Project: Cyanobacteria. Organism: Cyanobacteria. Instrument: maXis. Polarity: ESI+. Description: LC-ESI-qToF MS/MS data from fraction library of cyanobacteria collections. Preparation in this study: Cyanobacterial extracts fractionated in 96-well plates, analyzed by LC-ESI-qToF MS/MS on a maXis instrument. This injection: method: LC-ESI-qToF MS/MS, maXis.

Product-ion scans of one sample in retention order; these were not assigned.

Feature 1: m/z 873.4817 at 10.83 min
strong (>30%): 457.268 456.313 455.311 441.293
medium (5-30%): 459.277 458.268 457.367 457.312 453.293 442.295

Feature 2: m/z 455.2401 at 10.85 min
strong (>30%): 453.714 453.295 413.269 385.895 359.207 331.173 320.852 316.171 219.038 184.884

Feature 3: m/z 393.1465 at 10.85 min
strong (>30%): 391.323 390.261 359.245 323.148 306.911 300.261 292.214 256.959 149.022 120.984

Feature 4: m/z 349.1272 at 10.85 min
strong (>30%): 347.276 347.224 347.129 346.312 309.279 307.254 220.110 197.975 178.089 111.049

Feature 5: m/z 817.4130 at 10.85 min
strong (>30%): 815.517 497.307
medium (5-30%): 814.569 567.405 561.295 559.277 498.309 441.291 399.212 343.223

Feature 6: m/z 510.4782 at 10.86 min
strong (>30%): 508.582 508.334 507.328 441.298
medium (5-30%): 507.803 442.300 377.085 335.799 332.159 238.903

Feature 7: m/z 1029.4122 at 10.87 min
strong (>30%): 963.593 962.592 961.588
medium (5-30%): 983.569 964.610 799.522 659.359
weak (<5%): 705.349 704.521 201.163

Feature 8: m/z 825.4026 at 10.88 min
strong (>30%): 808.541 611.329 511.287 471.186 461.365 429.135 399.163 387.088 329.081 315.066

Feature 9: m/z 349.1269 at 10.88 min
strong (>30%): 347.253 307.262
medium (5-30%): 347.309 347.158 336.281 333.201 308.263 283.009 253.169 223.105

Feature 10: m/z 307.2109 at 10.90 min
strong (>30%): 305.157
medium (5-30%): 171.977
weak (<5%): 304.737 304.265 290.123 247.171

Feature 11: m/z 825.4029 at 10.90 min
strong (>30%): 807.527 583.306 471.183 462.355 429.133 399.159 387.094 315.066 313.273 199.026

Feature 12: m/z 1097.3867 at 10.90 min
strong (>30%): 962.590 961.587
medium (5-30%): 964.612 963.591 705.551 593.333 497.292 373.932 362.927 226.953

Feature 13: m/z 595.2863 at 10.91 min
strong (>30%): 593.446 579.586 578.608 576.560 507.294 455.353 308.262 307.260 298.283 252.878

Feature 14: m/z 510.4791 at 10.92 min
strong (>30%): 442.300 441.295
medium (5-30%): 508.578 508.327 507.328 471.102 443.308 374.940 282.317 241.281

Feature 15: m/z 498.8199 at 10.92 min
strong (>30%): 455.311 226.950
medium (5-30%): 497.319 496.578 495.569 457.313 456.317 362.922 320.869 294.945

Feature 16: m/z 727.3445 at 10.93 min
strong (>30%): 725.404 686.487 685.436 657.368 409.260 320.866 311.933 292.156 226.949 135.001

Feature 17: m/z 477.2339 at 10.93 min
strong (>30%): 477.231 475.327 475.285 474.348 460.307 459.286 315.846 256.262 167.030 149.022

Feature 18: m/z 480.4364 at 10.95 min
strong (>30%): 441.296
medium (5-30%): 443.299 442.296 338.172 323.008 315.169 257.269 256.259 141.164 88.076

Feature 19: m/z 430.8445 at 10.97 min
strong (>30%): 226.951 149.024
medium (5-30%): 429.314 429.270 428.323 294.939 293.169 227.951 158.994 158.963

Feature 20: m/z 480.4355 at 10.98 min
strong (>30%): 442.300 441.295
medium (5-30%): 478.303 477.304 462.183 433.326 413.262 256.260 242.924 228.223

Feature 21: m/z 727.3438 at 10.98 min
strong (>30%): 723.425 686.433 685.439 592.798 373.265 354.071 226.950 223.024 158.964 121.107

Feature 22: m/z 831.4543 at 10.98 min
strong (>30%): 705.516 704.518 665.378 626.362 625.354 497.306
medium (5-30%): 829.572 707.435 569.333 313.279

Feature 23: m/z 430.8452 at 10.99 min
strong (>30%): 226.950 149.022
medium (5-30%): 429.320 429.278 429.216 275.164 158.962 150.027 141.165 127.146

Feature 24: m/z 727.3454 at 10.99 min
strong (>30%): 725.487 724.399 686.440 685.432 524.833 332.246 305.132 294.934 226.952 158.963

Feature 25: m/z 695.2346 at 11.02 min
strong (>30%): 594.282 593.275 503.243
medium (5-30%): 691.511 649.291 621.304 549.280 504.244 311.289 226.947

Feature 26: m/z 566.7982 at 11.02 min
strong (>30%): 430.913 362.923 294.938 226.949
medium (5-30%): 565.256 532.363 516.285 218.086 158.962 142.947

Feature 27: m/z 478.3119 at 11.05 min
strong (>30%): 476.499 476.287 441.291 433.331 276.164 149.020 141.162
medium (5-30%): 221.147 138.098 127.147

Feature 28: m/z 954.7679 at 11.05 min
strong (>30%): 523.596 522.594
medium (5-30%): 524.593 456.312 455.308
weak (<5%): 772.492 526.713 456.842 424.907 227.954

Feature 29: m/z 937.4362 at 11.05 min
strong (>30%): 681.339 659.355 523.596 522.589 456.311 455.307 314.277 311.293 226.950
medium (5-30%): 442.296

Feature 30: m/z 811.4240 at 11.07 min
strong (>30%): 809.536 791.526 695.426 570.325 569.326 498.310 497.306 461.358 385.182 373.106
